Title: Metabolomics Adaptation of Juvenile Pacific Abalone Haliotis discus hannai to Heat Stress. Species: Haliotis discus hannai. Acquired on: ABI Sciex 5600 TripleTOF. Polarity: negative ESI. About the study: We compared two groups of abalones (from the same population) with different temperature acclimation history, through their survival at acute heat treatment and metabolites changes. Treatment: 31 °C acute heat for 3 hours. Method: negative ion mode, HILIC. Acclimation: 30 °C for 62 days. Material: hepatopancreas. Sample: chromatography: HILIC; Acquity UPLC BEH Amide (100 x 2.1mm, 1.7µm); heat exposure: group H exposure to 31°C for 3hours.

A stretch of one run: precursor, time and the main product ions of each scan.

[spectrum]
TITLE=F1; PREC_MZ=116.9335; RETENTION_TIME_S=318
mass,INTENSITY
99.927,100
60.994,40
59.014,20
56.986,17
72.969,17

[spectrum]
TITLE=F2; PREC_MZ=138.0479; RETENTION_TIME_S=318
mass,INTENSITY
76.971,100
94.034,100
108.025,100
45.994,50
41.014,43
66.035,43
77.965,43
79.960,43
80.964,43
81.953,43

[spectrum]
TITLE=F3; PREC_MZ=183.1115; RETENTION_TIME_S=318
mass,INTENSITY
42.000,100
59.015,50
68.991,50
56.994,43
59.988,43
65.006,43
67.022,43
82.034,43
82.971,43
85.032,43
94.966,43
97.028,43
100.968,43
102.991,43
111.016,43

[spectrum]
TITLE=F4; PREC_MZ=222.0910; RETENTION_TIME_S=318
mass,INTENSITY
61.987,100
124.003,100
135.052,100
79.955,50
89.008,50
78.954,43
83.010,43
85.027,43
108.024,43
129.027,43
133.025,43
148.019,43
151.019,43
152.968,43
176.004,43
180.143,43
192.941,43
199.034,43

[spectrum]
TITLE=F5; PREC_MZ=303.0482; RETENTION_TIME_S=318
mass,INTENSITY
73.032,100
195.047,100
204.901,100
113.021,50
151.035,50
156.025,50
182.017,50
197.021,50
59.014,43
61.988,43
70.027,43
74.992,43
85.025,43
96.965,43
97.998,43
109.062,43
116.018,43
122.980,43
124.017,43
125.067,43
128.030,43
129.045,43
141.015,43
143.092,43
150.065,43
153.092,43
159.036,43
178.121,43

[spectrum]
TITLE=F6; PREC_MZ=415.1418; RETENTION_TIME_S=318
mass,INTENSITY
61.988,100
109.013,100
161.048,100
235.084,100
380.176,100
71.016,50
97.030,50
101.028,50
113.024,50
124.004,50
153.020,50
154.053,50
173.111,50
398.178,50
60.994,43
73.020,43
78.914,43
80.919,43
81.038,43
85.027,43
86.026,43
89.025,43
96.012,43
114.041,43
119.035,43
200.050,43
206.023,43
212.145,43

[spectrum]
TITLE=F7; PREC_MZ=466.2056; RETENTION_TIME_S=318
mass,INTENSITY
376.137,100
124.009,50
127.046,50
179.056,50
216.056,50
332.121,50
346.145,50
422.157,50
41.997,43
61.989,43
87.008,43
94.981,43
99.057,43
119.041,43
131.048,43
136.045,43
139.013,43
156.079,43
159.037,43
166.053,43
238.014,43
245.104,43
251.071,43
268.128,43
275.104,43
289.259,43
290.063,43
292.103,43

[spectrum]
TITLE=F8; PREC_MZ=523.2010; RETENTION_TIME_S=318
mass,INTENSITY
59.016,100
169.049,50
179.054,50
371.114,50
459.156,50
493.165,50
505.171,50
79.961,43
110.985,43
126.019,43
136.033,43
142.986,43
150.041,43
153.001,43
156.046,43
157.013,43
160.060,43
174.007,43
179.988,43
201.021,43
212.080,43
217.006,43
220.951,43
221.072,43
311.108,43
323.137,43
324.106,43
324.984,43

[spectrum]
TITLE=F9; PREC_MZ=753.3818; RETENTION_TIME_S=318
mass,INTENSITY
124.014,100
170.046,100
223.067,100
488.231,100
535.089,100
721.289,100
59.012,86
87.018,86
141.053,86
144.069,86
151.024,86
152.000,86
157.015,86
179.073,86
210.124,86
214.064,86
218.065,86
248.110,86
259.125,86
265.154,86
280.034,86
282.018,86
284.046,86
289.104,86
475.987,86
493.271,86
506.211,86
508.242,86

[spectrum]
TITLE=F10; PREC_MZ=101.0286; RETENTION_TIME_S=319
mass,INTENSITY
60.995,100
84.953,100
59.984,43

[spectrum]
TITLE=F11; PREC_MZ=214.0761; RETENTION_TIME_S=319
mass,INTENSITY
126.028,100
72.009,65
111.000,64
137.014,22
57.976,16
136.007,16
41.999,11
81.033,11
138.022,11
141.053,11
197.038,11
46.993,5
83.048,5
93.045,5
123.002,5
125.028,5
153.045,5
181.032,5
44.998,5
52.020,5
55.032,5
56.980,5
60.017,5
61.971,5
66.040,5
66.966,5
71.017,5
78.983,5

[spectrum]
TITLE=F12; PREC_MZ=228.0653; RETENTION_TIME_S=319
mass,INTENSITY
98.009,100
124.007,100
138.017,100
57.977,50
59.012,50
79.953,50
100.075,50
130.089,50
156.016,50
167.141,50
61.986,43
82.065,43
88.023,43
97.045,43
111.004,43
112.040,43
123.059,43
126.020,43
128.020,43
144.062,43
166.013,43
167.984,43
211.144,43

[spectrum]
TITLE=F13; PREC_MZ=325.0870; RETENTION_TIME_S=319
mass,INTENSITY
59.015,100
141.013,100
145.066,100
265.033,100
43.022,50
79.955,50
81.046,50
112.987,50
124.007,50
161.005,50
183.004,50
65.010,43
73.050,43
74.025,43
81.950,43
85.031,43
98.997,43
101.022,43
106.985,43
110.022,43
115.003,43
117.070,43
126.003,43
127.037,43
131.050,43
132.982,43
143.038,43
151.021,43

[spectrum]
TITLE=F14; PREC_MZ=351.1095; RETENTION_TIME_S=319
mass,INTENSITY
59.015,100
184.986,100
200.050,100
89.022,50
156.002,50
203.009,50
248.965,50
336.072,50
62.964,43
63.961,43
81.053,43
94.979,43
100.010,43
111.003,43
113.035,43
114.009,43
118.995,43
124.009,43
127.037,43
141.017,43
152.033,43
165.037,43
169.071,43
170.039,43
174.013,43
188.945,43
215.060,43
233.980,43

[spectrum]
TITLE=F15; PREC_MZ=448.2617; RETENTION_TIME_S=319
mass,INTENSITY
61.989,100
100.040,67
170.046,67
87.009,33
182.039,33
212.094,33
215.099,33
241.970,33
264.034,33
284.063,33
71.014,29
80.951,29
98.062,29
98.991,29
111.096,29
113.020,29
119.975,29
130.008,29
135.031,29
137.030,29
139.013,29
144.072,29
154.058,29
165.046,29
166.071,29
172.061,29
174.076,29
181.019,29

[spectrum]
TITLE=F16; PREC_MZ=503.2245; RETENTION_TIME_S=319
mass,INTENSITY
61.992,100
141.017,100
156.030,100
275.099,100
413.279,100
459.226,100
112.042,50
154.046,50
227.020,50
282.103,50
306.990,50
325.096,50
361.085,50
383.034,50
440.281,50
72.993,43
85.029,43
309.178,43
311.220,43
314.179,43
323.003,43
328.225,43
350.014,43
351.225,43
356.218,43
358.148,43
388.216,43
393.149,43

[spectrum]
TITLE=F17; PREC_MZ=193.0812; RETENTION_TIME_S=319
mass,INTENSITY
59.017,100
125.027,50
65.038,43
69.039,43
71.016,43
72.996,43
96.958,43
101.028,43
109.034,43
121.027,43
127.038,43
150.003,43
165.022,43
175.056,43
176.022,43

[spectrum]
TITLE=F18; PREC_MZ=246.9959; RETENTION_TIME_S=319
mass,INTENSITY
123.045,100
185.063,100
59.012,50
61.971,50
116.020,50
42.001,43
57.033,43
71.031,43
72.016,43
72.993,43
75.987,43
77.965,43
80.919,43
97.041,43
99.008,43
105.017,43
106.030,43
106.983,43
114.009,43
125.019,43
130.995,43
141.018,43
147.104,43
148.020,43
150.934,43
174.028,43
190.971,43
203.019,43

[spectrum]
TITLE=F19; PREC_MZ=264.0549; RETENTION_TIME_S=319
mass,INTENSITY
80.965,100
151.019,82
204.011,61
178.029,44
122.036,35
221.036,21
124.010,8
59.012,5
79.956,5
95.027,5
42.000,3
61.990,3
72.995,3
106.974,3
133.996,3
160.010,3
247.020,3
75.009,2
96.056,2
111.081,2
125.033,2
143.035,2
150.093,2
154.110,2
157.043,2
161.005,2
178.851,2
179.056,2

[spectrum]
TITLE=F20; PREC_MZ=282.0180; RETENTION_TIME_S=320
mass,INTENSITY
79.960,100
139.048,67
156.060,67
200.050,67
61.988,33
114.056,33
124.014,33
150.031,33
166.069,33
167.083,33
202.057,33
73.033,29
80.918,29
81.945,29
107.049,29
112.014,29
118.995,29
122.973,29
127.032,29
129.051,29
131.046,29
134.067,29
135.031,29
148.041,29
149.053,29
153.015,29
157.062,29
161.077,29

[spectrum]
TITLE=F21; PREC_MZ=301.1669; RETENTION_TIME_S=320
mass,INTENSITY
241.216,100
61.989,67
223.145,67
254.968,67
83.029,33
98.995,33
134.988,33
182.113,33
184.988,33
197.062,33
203.021,33
223.038,33
225.028,33
239.152,33
45.992,29
58.030,29
59.014,29
73.030,29
87.003,29
113.026,29
116.928,29
122.026,29
124.040,29
125.060,29
127.051,29
131.043,29
132.986,29
137.038,29

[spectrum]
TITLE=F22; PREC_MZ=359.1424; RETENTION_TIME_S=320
mass,INTENSITY
341.213,100
59.020,50
150.088,50
183.067,50
215.984,50
217.001,50
297.128,50
315.149,50
78.960,43
79.959,43
83.049,43
84.024,43
112.042,43
114.056,43
119.019,43
121.050,43
124.012,43
127.060,43
128.041,43
130.085,43
133.016,43
136.074,43
137.068,43
211.158,43
214.039,43
215.120,43
221.059,43
223.072,43

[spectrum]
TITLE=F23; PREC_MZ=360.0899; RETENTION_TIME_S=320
mass,INTENSITY
150.043,100
110.987,27
78.959,16
209.021,16
133.015,11
61.988,5
124.009,5
204.007,5
214.061,5
231.110,5
243.113,5
60.015,5
71.013,5
74.025,5
75.009,5
80.027,5
98.062,5
100.005,5
107.038,5
108.021,5
112.039,5
222.084,5
230.041,5
232.171,5
236.175,5
238.082,5
244.115,5
247.999,5

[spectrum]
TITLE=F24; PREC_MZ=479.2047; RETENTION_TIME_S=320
mass,INTENSITY
331.098,100
239.082,67
454.288,67
461.182,67
61.991,33
114.982,33
122.970,33
167.047,33
217.041,33
229.138,33
301.079,33
349.097,33
413.293,33
78.919,29
87.055,29
89.025,29
96.005,29
99.002,29
124.003,29
126.053,29
133.023,29
143.035,29
152.047,29
273.096,29
300.029,29
304.057,29
305.082,29
307.904,29

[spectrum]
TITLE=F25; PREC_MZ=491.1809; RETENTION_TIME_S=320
mass,INTENSITY
124.012,100
119.981,50
79.956,25
179.046,25
286.991,25
428.257,25
59.014,21
112.979,21
115.052,21
120.981,21
135.029,21
146.049,21
163.023,21
202.073,21
204.007,21
204.969,21
240.279,21
245.027,21
262.989,21
264.957,21
270.170,21
272.177,21
273.086,21
274.004,21
281.039,21
295.142,21
296.121,21
298.129,21

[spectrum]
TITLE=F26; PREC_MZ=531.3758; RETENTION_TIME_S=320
mass,INTENSITY
61.988,100
78.919,45
124.001,22
145.062,22
205.082,22
122.978,11
351.080,11
419.079,11
468.304,11
487.209,11
185.038,10
195.055,10
198.079,10
208.110,10
226.001,10
363.150,10
375.203,10
387.145,10
387.959,10
397.225,10
398.209,10
400.281,10
408.031,10
409.207,10
410.199,10
420.092,10
423.203,10
425.890,10

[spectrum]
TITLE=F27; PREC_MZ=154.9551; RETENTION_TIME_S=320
mass,INTENSITY
59.016,100
76.970,9
57.976,7
41.006,4
94.981,4
68.030,2
68.999,2
81.949,2
111.012,2
73.033,2
84.985,2
93.054,2
110.001,2

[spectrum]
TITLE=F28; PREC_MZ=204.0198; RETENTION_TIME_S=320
mass,INTENSITY
59.014,100
72.010,50
85.064,50
102.942,50
58.031,43
71.050,43
74.994,43
76.973,43
81.966,43
84.005,43
86.026,43
96.081,43
124.070,43
134.046,43
142.090,43
162.009,43

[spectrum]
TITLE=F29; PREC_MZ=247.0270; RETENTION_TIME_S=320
mass,INTENSITY
41.998,100
59.016,100
71.007,100
127.032,100
43.021,86
61.986,86
74.025,86
78.921,86
87.009,86
87.975,86
98.025,86
110.987,86
116.040,86
116.953,86
122.064,86
124.009,86
139.028,86
143.025,86
160.950,86
161.059,86
169.058,86
174.028,86
185.089,86
203.033,86
219.035,86
220.057,86

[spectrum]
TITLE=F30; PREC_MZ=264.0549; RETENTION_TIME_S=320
mass,INTENSITY
151.017,100
204.009,69
80.965,62
178.027,38
122.036,28
221.034,22
42.000,7
79.958,7
124.007,7
61.989,3
95.025,3
106.980,3
179.052,3
59.013,3
60.018,3
63.961,3
75.011,3
84.009,3
96.027,3
116.021,3
125.042,3
133.987,3
136.007,3
139.039,3
143.033,3
144.065,3
149.985,3
160.014,3

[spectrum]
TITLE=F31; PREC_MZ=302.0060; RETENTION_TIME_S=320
mass,INTENSITY
61.990,100
124.009,100
178.031,100
204.007,100
80.962,50
122.032,50
138.016,50
154.044,50
238.023,50
60.012,43
68.998,43
72.015,43
78.922,43
79.877,43
83.015,43
84.980,43
87.006,43
96.956,43
101.029,43
111.009,43
116.972,43
118.022,43
123.011,43
125.097,43
131.064,43
133.989,43
134.978,43
143.045,43

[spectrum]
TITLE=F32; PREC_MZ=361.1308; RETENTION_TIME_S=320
mass,INTENSITY
124.045,100
171.076,100
264.095,100
59.013,50
61.989,50
87.058,50
99.050,50
127.052,50
135.022,50
141.013,50
161.036,50
179.056,50
257.153,50
258.175,50
318.029,50
78.958,43
81.957,43
112.043,43
116.073,43
128.038,43
129.045,43
137.073,43
140.070,43
145.104,43
146.069,43
149.038,43
151.052,43
151.986,43

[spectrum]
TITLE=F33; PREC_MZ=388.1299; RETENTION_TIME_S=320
mass,INTENSITY
61.990,100
96.959,100
124.012,100
214.070,100
257.140,100
326.186,100
344.126,100
385.143,100
41.995,86
71.020,86
78.919,86
101.023,86
102.017,86
106.979,86
109.994,86
111.001,86
119.072,86
126.020,86
127.048,86
130.049,86
132.995,86
144.075,86
230.028,86
233.129,86
236.037,86
241.153,86
243.007,86
246.130,86

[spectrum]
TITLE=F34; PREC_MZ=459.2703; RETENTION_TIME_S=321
mass,INTENSITY
61.990,100
212.979,40
72.999,20
124.003,20
146.047,20
155.068,20
162.047,20
166.991,20
286.168,20
330.213,20
361.114,20
101.025,17
106.983,17
112.043,17
115.006,17
120.010,17
124.970,17
127.051,17
245.060,17
262.957,17
264.034,17
295.152,17
296.213,17
297.089,17
301.153,17
311.123,17
320.686,17
340.933,17

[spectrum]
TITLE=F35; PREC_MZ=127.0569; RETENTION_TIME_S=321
mass,INTENSITY
45.001,100
81.048,100
82.965,100
85.027,100

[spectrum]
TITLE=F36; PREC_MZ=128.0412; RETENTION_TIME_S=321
mass,INTENSITY
41.997,100
45.992,86

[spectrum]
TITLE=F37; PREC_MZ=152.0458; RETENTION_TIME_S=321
mass,INTENSITY
79.958,100
106.985,7
152.047,3
80.097,3
80.965,3
93.970,3

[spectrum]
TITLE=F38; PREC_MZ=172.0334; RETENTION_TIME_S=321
mass,INTENSITY
41.015,100
83.060,100
73.032,67
101.023,67
42.003,33
55.024,33
57.037,33
58.040,33
68.015,33
84.043,33
86.061,33
50.003,29
59.012,29
78.038,29
82.032,29
85.027,29
87.005,29
88.057,29
100.051,29
110.026,29
113.027,29
118.010,29
128.032,29

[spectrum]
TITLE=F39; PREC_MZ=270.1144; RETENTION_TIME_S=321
mass,INTENSITY
61.986,100
87.010,100
152.038,100
58.027,50
59.011,50
75.007,50
79.958,50
113.035,50
124.003,50
71.018,43
80.922,43
83.051,43
84.054,43
100.040,43
101.022,43
102.056,43
107.069,43
110.031,43
114.063,43
126.012,43
128.005,43
130.051,43
131.080,43
146.040,43
149.027,43
153.053,43
169.055,43
177.094,43

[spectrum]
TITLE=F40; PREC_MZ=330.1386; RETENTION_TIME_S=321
mass,INTENSITY
152.038,100
79.958,4
124.003,2
252.184,2

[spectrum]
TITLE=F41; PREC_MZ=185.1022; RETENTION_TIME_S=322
mass,INTENSITY
139.093,100
59.986,86
69.032,86
81.071,86
82.975,86
85.035,86
85.971,86
88.039,86
97.071,86
111.056,86
113.075,86
137.066,86

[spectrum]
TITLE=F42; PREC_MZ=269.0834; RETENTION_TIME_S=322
mass,INTENSITY
149.026,100
167.040,67
71.012,33
89.013,33
126.910,33
181.032,33
60.991,29
72.989,29
78.960,29
79.960,29
80.962,29
84.975,29
87.045,29
95.011,29
96.099,29
99.046,29
101.006,29
107.059,29
108.984,29
131.018,29
135.013,29
151.047,29
152.001,29
155.988,29
170.024,29
179.041,29
187.047,29
189.020,29

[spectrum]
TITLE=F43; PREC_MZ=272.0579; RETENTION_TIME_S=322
mass,INTENSITY
124.009,100
182.017,14
79.954,9
61.991,5
152.010,5
254.039,5
45.993,4
59.013,4
72.993,4
75.009,4
78.962,4
80.969,4
83.056,4
84.005,4
86.057,4
101.021,4
106.982,4
109.001,4
110.044,4
113.042,4
115.082,4
126.006,4
127.086,4
133.997,4
146.098,4
150.021,4
151.033,4
151.875,4

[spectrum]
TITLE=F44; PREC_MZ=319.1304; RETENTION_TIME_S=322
mass,INTENSITY
61.988,100
80.915,10
86.024,10
96.959,10
272.035,10
72.997,5
87.003,5
59.016,4
66.002,4
69.003,4
70.027,4
74.017,4
76.015,4
88.037,4
89.028,4
95.025,4
96.018,4
98.026,4
110.035,4
114.045,4
136.043,4
142.055,4
144.048,4
145.060,4
147.010,4
149.081,4
152.036,4
157.011,4

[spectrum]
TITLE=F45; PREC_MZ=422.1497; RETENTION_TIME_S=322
mass,INTENSITY
224.101,100
291.076,100
71.013,50
123.995,50
207.043,50
226.056,50
72.996,43
75.008,43
80.965,43
82.980,43
101.022,43
113.018,43
153.013,43
154.055,43
156.062,43
158.013,43
163.039,43
166.062,43
173.048,43
182.009,43
198.958,43
205.008,43
214.088,43
217.041,43
230.001,43
242.110,43
248.039,43
249.060,43

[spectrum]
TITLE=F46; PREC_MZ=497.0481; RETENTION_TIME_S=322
mass,INTENSITY
152.992,100
404.973,75
171.006,60
257.147,30
61.984,15
69.039,15
78.958,15
111.018,15
114.024,15
124.000,15
126.900,15
132.030,15
202.023,15
208.960,15
245.049,15
382.146,15
422.977,15
479.276,15
495.483,15
70.034,13
83.049,13
85.032,13
300.005,13
304.054,13
315.122,13
332.980,13
339.098,13
349.258,13

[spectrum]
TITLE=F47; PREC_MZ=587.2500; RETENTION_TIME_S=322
mass,INTENSITY
483.161,100
179.054,66
497.029,50
214.064,33
505.196,33
587.251,33
61.987,17
187.060,17
205.074,17
207.051,17
273.105,17
328.968,17
497.349,17
569.186,17
59.016,14
145.069,14
153.062,14
177.016,14
185.072,14
345.021,14
351.120,14
360.928,14
361.085,14
371.063,14
384.057,14
395.113,14
406.842,14
407.233,14

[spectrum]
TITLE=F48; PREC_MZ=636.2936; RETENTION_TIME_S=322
mass,INTENSITY
306.077,100
61.990,20
170.048,20
272.084,20
324.133,20
127.035,17
140.036,17
152.055,17
155.008,17
161.061,17
164.001,17
165.041,17
165.997,17
167.023,17
171.024,17
382.176,17
409.249,17
417.145,17
426.958,17
428.300,17
429.074,17
440.069,17
440.897,17
456.159,17
486.118,17
489.041,17
489.200,17
505.126,17

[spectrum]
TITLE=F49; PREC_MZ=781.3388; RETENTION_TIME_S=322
mass,INTENSITY
481.189,100
306.079,22
425.159,22
541.205,22
601.221,22
179.060,11
437.067,11
559.206,11
636.240,11
643.224,11
721.228,11
109.040,9
282.927,9
284.087,9
306.980,9
323.140,9
561.188,9
568.131,9
577.096,9
587.203,9
611.304,9
623.346,9
632.290,9
634.143,9
645.293,9
650.755,9
654.273,9
656.248,9

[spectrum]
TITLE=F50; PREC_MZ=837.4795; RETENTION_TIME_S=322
mass,INTENSITY
425.151,100
481.183,100
601.210,100
643.270,100
684.206,100
781.407,100
114.021,86
179.060,86
198.044,86
206.011,86
266.125,86
273.073,86
365.997,86
384.157,86
385.187,86
426.955,86
523.158,86
558.173,86
579.901,86
597.972,86
659.106,86
683.056,86
688.064,86
690.746,86
693.897,86
696.064,86
697.830,86
703.253,86

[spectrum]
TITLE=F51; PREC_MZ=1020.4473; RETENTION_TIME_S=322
mass,INTENSITY
837.452,100
838.986,50
922.853,50
151.019,43
207.057,43
257.153,43
259.097,43
279.099,43
294.033,43
379.045,43
510.208,43
685.247,43
703.260,43
736.907,43
796.065,43
798.934,43
799.077,43
807.106,43
812.260,43
813.214,43
833.809,43
852.858,43
854.953,43
866.828,43
898.444,43
917.125,43
959.123,43
960.926,43
